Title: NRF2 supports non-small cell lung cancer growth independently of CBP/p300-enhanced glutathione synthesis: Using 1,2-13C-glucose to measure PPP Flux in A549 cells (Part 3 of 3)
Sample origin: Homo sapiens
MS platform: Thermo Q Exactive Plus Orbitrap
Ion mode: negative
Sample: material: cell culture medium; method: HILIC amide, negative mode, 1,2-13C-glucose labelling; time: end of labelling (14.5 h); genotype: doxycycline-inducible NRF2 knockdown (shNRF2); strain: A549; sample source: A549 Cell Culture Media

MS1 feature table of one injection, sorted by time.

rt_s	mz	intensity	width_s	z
82	348.960	9.7e4	3	-
82	259.731	9.5e4	3	-
82	270.737	9.2e4	3	-
82	178.814	8.2e4	4	-
83	134.893	1.1e6	3	-
83	252.884	3.6e5	4	-
83	213.825	2.9e5	6	-
83	61.019	1.5e5	1	-
83	434.797	2.0e5	7	-
83	438.794	1.8e5	7	-
83	60.019	1.7e5	1	-
83	330.861	8.7e4	3	-
83	248.998	1.1e5	15	-
84	60.017	2.6e5	1	-
84	135.970	8.0e5	2	-
84	211.826	2.4e5	5	-
84	60.019	1.7e5	2	-
84	116.024	1.3e5	3	-
85	213.783	9.8e4	6	-
85	134.893	9.3e5	2	-
85	248.846	4.7e5	4	-
85	60.001	1.3e5	3	-
85	169.876	1.1e5	3	-
86	60.019	1.7e5	2	-
86	60.014	8.5e4	3	-
86	249.100	5.0e5	5	-
87	117.927	1.1e6	7	-
87	116.969	8.4e4	10	-
87	135.970	9.5e5	6	-
87	248.990	3.1e5	86	-
87	227.092	9.1e4	6	-
87	337.906	5.1e5	67	-
88	349.251	3.3e5	13	-
88	100.003	2.6e5	17	-
88	228.160	1.3e5	9	-
88	62.003	1.2e5	4	-
88	107.043	8.6e4	2	-
88	112.998	8.9e4	5	-
89	116.933	1.5e5	4	-
89	134.893	8.8e5	3	-
89	160.934	1.5e5	9	-
90	248.846	4.8e5	4	-
90	96.008	1.2e5	8	-
90	229.020	1.3e5	7	-
91	125.042	1.4e5	26	-
91	249.099	4.7e5	4	-
92	339.904	2.4e5	46	-
92	248.994	1.6e5	34	-
92	116.933	1.7e5	1	-
92	267.047	1.2e5	11	-
93	130.991	6.8e5	7	-
93	176.038	1.3e5	7	-
93	192.883	1.2e5	15	-
93	248.948	1.2e5	6	-
93	162.939	8.3e4	7	-
93	134.893	9.7e5	3	-
93	248.847	5.1e5	6	-
93	155.070	3.1e5	10	-
93	115.919	1.2e5	6	-
93	294.982	1.2e5	7	-
93	111.080	1.1e5	8	-
93	109.039	4.0e5	18	1
94	72.992	3.6e5	17	-
94	129.018	1.2e5	2	-
94	210.025	1.0e5	5	-
94	183.006	1.5e5	6	-
95	135.970	1.0e6	10	-
95	207.050	1.6e5	7	-
95	122.974	1.6e5	26	-
95	287.984	1.4e5	3	-
95	240.036	1.2e5	7	-
95	371.255	1.8e5	10	-
95	107.035	1.4e5	1	-
95	249.002	1.0e5	10	-
95	124.050	9.1e4	2	-
96	124.000	2.5e5	50	-
96	169.876	2.1e5	8	-
96	117.018	1.0e5	8	-
96	84.008	1.2e5	6	-
97	147.029	1.3e5	7	-
97	132.867	1.4e5	15	-
97	129.018	1.1e5	3	-
97	153.029	9.0e4	15	-
97	249.100	5.2e5	7	-
97	169.876	1.9e5	1	-
97	434.251	1.2e5	9	-
98	75.007	2.3e5	10	-
98	111.019	1.6e5	5	-
98	137.034	9.3e4	6	-
98	209.045	2.2e5	6	-
98	135.030	8.9e4	4	-
99	114.026	7.8e5	2	-
99	89.014	6.1e5	2	-
99	177.040	1.3e5	7	-
99	175.107	1.2e5	6	-
99	99.924	1.2e5	5	-
100	190.883	1.4e5	28	-
100	248.952	1.4e5	50	-
100	143.070	2.1e5	26	-
101	248.948	1.2e5	4	-
101	89.014	7.3e5	1	-
101	172.021	1.1e5	6	-
101	118.029	1.4e5	10	-
101	106.040	9.3e5	2	-
102	214.144	1.8e5	3	-
102	113.023	1.6e5	11	-
102	174.996	1.2e5	5	-
102	604.851	8.3e4	11	-
102	87.007	1.2e6	7	-
102	114.026	1.0e6	2	-
102	169.876	2.2e5	3	-
102	220.060	8.7e4	9	-
102	89.014	8.5e5	2	-
102	88.011	4.4e5	15	-
102	118.021	1.4e5	13	-
103	72.016	9.9e4	13	-
103	114.027	9.2e5	2	-
103	101.023	6.1e5	4	1
103	192.066	5.7e5	8	1
103	92.024	1.1e5	3	-
103	225.052	1.1e5	11	-
103	215.023	6.2e5	15	-
103	150.048	3.1e5	15	-
103	279.160	2.0e5	8	-
103	71.013	1.8e5	19	-
104	106.040	1.1e6	1	-
104	132.056	8.2e4	2	-
104	381.881	5.7e5	38	-
104	156.000	2.7e5	36	-
104	72.992	1.6e5	7	-
104	132.037	5.8e5	8	-
104	248.846	4.8e5	8	-
104	179.046	4.8e5	16	-
104	223.019	1.4e5	18	-
104	128.034	1.0e5	6	-
105	217.020	2.3e5	15	-
105	86.032	1.7e5	15	-
105	239.068	1.4e5	15	-
105	116.933	1.7e5	7	-
106	114.027	1.0e6	8	-
106	130.991	7.7e5	5	-
106	383.881	5.6e5	38	-
106	230.034	1.9e5	8	-
106	126.904	1.7e5	30	-
106	129.990	9.5e4	7	-
106	94.979	1.1e6	5	-
106	257.054	3.5e5	10	-
106	107.035	1.6e5	1	-
106	132.056	1.4e5	1	-
106	99.924	1.3e5	7	-
106	92.024	1.2e5	4	-
106	124.050	1.2e5	1	-
106	105.045	9.9e4	2	-
106	134.035	8.5e4	3	-
107	134.893	8.4e5	2	-
107	89.023	3.2e5	17	-
107	90.026	1.6e5	14	-
107	148.969	1.1e5	6	-
107	119.025	8.9e4	4	-
107	249.100	4.8e5	7	-
108	169.876	2.0e5	5	-
108	392.846	1.6e5	27	-
109	253.217	9.2e4	2	-
110	134.893	9.2e5	5	-
110	142.974	1.4e5	29	-
110	125.042	1.2e5	29	-
111	135.970	9.8e5	3	-
111	130.991	7.8e5	6	-
111	242.043	2.4e5	21	-
111	256.961	1.1e5	17	-
111	379.252	8.5e4	14	-
111	120.056	1.4e5	2	-
111	132.056	1.4e5	1	-
111	130.040	1.3e5	2	-
111	124.050	1.2e5	3	-
111	145.050	1.0e5	1	-
111	133.051	9.6e4	2	-
112	169.876	1.8e5	4	-
112	248.845	4.3e5	6	-
112	188.971	9.4e4	22	-
113	178.050	1.4e5	8	-
113	249.100	4.2e5	4	-
113	107.035	1.9e5	2	-
114	62.003	9.9e4	4	-
114	169.876	1.7e5	1	-
114	145.051	9.3e4	2	-
114	261.134	8.6e4	5	-
114	351.221	1.2e5	18	-
114	99.044	9.3e4	3	-
115	136.890	5.4e5	6	-
115	132.899	1.0e5	6	-
115	156.944	8.5e4	4	-
115	158.938	1.2e6	9	-
115	114.933	6.8e5	5	-
115	130.991	6.1e5	1	-
115	118.926	3.6e5	13	-
115	100.932	2.3e5	15	-
115	122.032	1.5e5	4	-
115	298.156	9.4e4	10	-
115	248.846	4.1e5	4	-
115	238.134	3.1e5	12	-
115	161.913	2.5e5	5	-
115	264.945	8.6e4	3	-
116	134.894	1.2e6	1	-
116	174.104	1.0e5	8	-
116	106.040	1.0e6	1	-
117	135.970	7.7e5	2	-
117	169.876	2.0e5	6	-
117	249.100	4.2e5	4	-
118	75.007	1.7e5	21	-
118	127.000	9.5e5	52	-
118	130.991	6.5e5	4	-
118	140.985	3.4e5	8	-
118	116.933	1.7e5	4	-
118	248.998	8.8e4	5	-
118	129.055	2.5e5	18	-
119	106.040	1.0e6	1	-
119	248.847	3.9e5	6	-
119	292.946	9.7e4	8	-
119	117.054	1.9e5	7	-
120	98.023	8.1e5	2	-
120	134.893	7.5e5	3	-
120	60.019	1.8e5	1	-
120	115.919	1.3e5	20	-
120	140.985	3.3e5	6	-
120	166.017	1.0e5	6	-
121	145.051	1.8e5	1	-
121	120.056	1.5e5	1	-
121	124.050	1.3e5	3	-
121	133.051	8.6e4	2	-
121	258.046	2.3e5	7	-
122	98.023	8.6e5	5	-
122	169.876	1.7e5	2	-
122	60.001	1.1e5	1	-
122	119.034	1.2e6	4	-
122	107.035	2.1e5	1	-
123	390.847	1.3e5	36	-
123	249.100	4.0e5	6	-
123	169.876	2.4e5	2	-
123	116.933	1.9e5	4	-
123	171.873	1.0e5	5	-
123	236.952	6.6e5	2	-
123	137.891	6.1e5	1	-
123	167.877	3.3e5	10	-
123	107.035	2.0e5	1	-
123	213.879	1.6e5	1	-
123	237.952	1.4e5	2	-
123	216.853	1.2e5	3	-
123	125.899	1.0e5	2	-
124	114.935	3.5e5	11	-
124	255.822	1.2e5	2	-
124	257.819	1.2e5	2	-
124	94.924	7.3e5	1	-
124	213.016	6.0e5	5	1
124	136.897	1.7e5	1	-
124	231.027	9.0e5	5	1
124	135.970	8.4e5	11	-
124	215.023	7.6e5	3	-
124	130.991	7.2e5	6	-
124	310.036	4.7e5	2	1
124	119.946	4.5e5	3	-
124	431.229	3.6e5	2	1
124	175.000	3.1e5	12	-
124	192.911	3.1e5	3	-
124	116.971	2.5e5	2	-
124	217.020	2.5e5	4	-
124	196.902	2.4e5	2	-
124	316.890	1.7e5	2	-
124	187.046	1.4e5	2	-
124	217.011	1.4e5	8	-
124	348.898	1.3e5	5	-
124	121.943	1.3e5	3	-
124	325.144	1.1e5	2	-
124	228.027	9.2e4	4	-
124	277.096	8.5e4	3	-
125	266.114	8.1e5	2	1
125	176.038	2.5e5	5	-
125	293.176	1.5e5	2	-
125	327.067	1.4e5	3	-
125	156.042	1.2e5	7	-
125	278.975	1.2e5	2	-
125	96.968	1.1e5	10	-
125	176.960	1.1e5	4	-
125	155.910	9.7e5	4	-
125	157.907	7.8e5	3	1
125	174.963	2.7e5	3	-
125	342.078	1.2e5	5	-
125	237.916	8.6e4	3	-
125	186.924	8.4e4	2	-
125	169.833	1.0e6	13	-
125	167.836	1.0e6	13	-
125	160.934	6.8e5	3	-
125	238.912	3.0e5	3	-
125	150.889	2.5e5	5	-
125	124.050	1.4e5	2	-
125	197.807	1.4e5	4	-
125	118.040	1.1e5	4	-
125	152.883	1.1e5	10	-
125	136.839	1.0e5	2	-
125	161.935	9.0e4	2	-
125	199.804	8.9e4	7	-
125	128.891	4.5e5	2	-
125	103.972	3.8e5	3	-
125	138.889	3.5e5	9	-
125	166.983	9.1e4	6	-
125	136.885	8.7e4	2	-
126	321.023	1.9e5	4	-
126	469.141	8.8e4	3	-
126	220.970	2.7e5	9	-
126	107.035	2.4e5	2	-
126	204.825	1.5e5	5	-
126	145.051	1.4e5	2	-
126	150.886	1.3e5	6	-
126	133.051	1.2e5	2	-
126	76.953	2.1e5	8	-
126	144.869	9.9e5	2	-
127	273.883	1.1e5	2	-
127	95.980	9.8e4	3	-
127	292.891	9.1e4	2	-
127	272.883	4.7e5	3	-
127	212.928	2.1e5	5	-
127	170.832	1.6e5	6	-
127	157.862	9.3e4	7	-
127	286.912	1.3e6	5	-
127	137.034	7.8e5	6	1
127	180.839	6.4e5	8	-
127	288.909	5.0e5	5	-
127	192.911	3.4e5	3	-
127	124.990	3.3e5	5	-
127	132.885	2.7e5	8	-
127	235.953	2.4e5	2	-
127	241.030	1.7e5	3	-
127	268.901	1.7e5	5	-
127	243.046	1.5e5	11	-
127	197.957	1.3e5	4	-
127	154.946	1.3e5	5	-
127	364.889	1.3e5	2	-
127	137.939	1.1e5	7	-
127	170.910	1.1e5	7	-
127	233.924	1.0e5	5	-
127	154.868	9.7e4	9	-
127	289.908	8.9e4	5	-
127	442.142	8.8e4	5	-
127	146.866	1.3e6	6	-
127	346.871	1.2e6	6	-
127	176.842	1.2e6	8	-
127	178.842	1.0e6	7	-
127	209.934	8.6e5	5	1
127	132.867	8.3e5	6	-
127	348.869	8.0e5	6	1
127	153.868	7.3e5	9	-
127	128.891	6.7e5	2	1
127	232.924	6.2e5	5	-
127	312.908	6.2e5	5	-
127	257.939	5.9e5	6	-
127	108.901	5.7e5	7	-
127	172.957	5.6e5	5	-
127	248.847	5.0e5	5	-
127	178.839	4.7e5	8	-
127	198.953	4.0e5	8	-
127	100.932	3.9e5	5	-
127	110.898	3.8e5	7	-
127	560.875	2.8e5	5	-
127	192.958	2.7e5	9	-
127	134.843	2.7e5	3	-
127	287.911	2.4e5	2	-
127	329.922	2.4e5	4	-
127	314.905	2.3e5	4	-
127	367.872	2.2e5	2	-
127	254.938	1.8e5	4	-
127	78.950	1.8e5	8	-
127	311.912	1.7e5	4	-
127	168.913	1.5e5	7	-
127	236.929	1.5e5	2	-
127	234.931	1.3e5	1	-
127	562.873	1.3e5	7	-
127	194.955	1.1e5	2	-
127	251.945	1.0e5	4	-
127	323.961	1.0e5	5	-
127	234.921	9.7e4	4	-
127	290.905	8.5e4	2	-
128	130.956	8.3e5	9	-
128	173.003	7.3e5	12	-
128	96.921	4.4e5	8	-
128	148.863	4.2e5	6	-
128	132.953	3.6e5	9	-
128	160.841	1.3e5	7	-
128	314.995	1.3e5	5	-
128	118.968	1.2e5	9	-
128	190.970	8.5e4	5	-
128	471.943	3.4e5	7	-
128	136.862	1.9e5	8	-
129	313.908	1.5e5	4	-
129	106.040	8.0e5	1	-
129	156.943	1.3e5	5	-
129	144.869	1.3e6	2	-
129	330.919	9.6e5	4	1
129	250.981	4.0e5	5	-
129	249.100	3.9e5	4	-
129	258.921	3.5e5	4	-
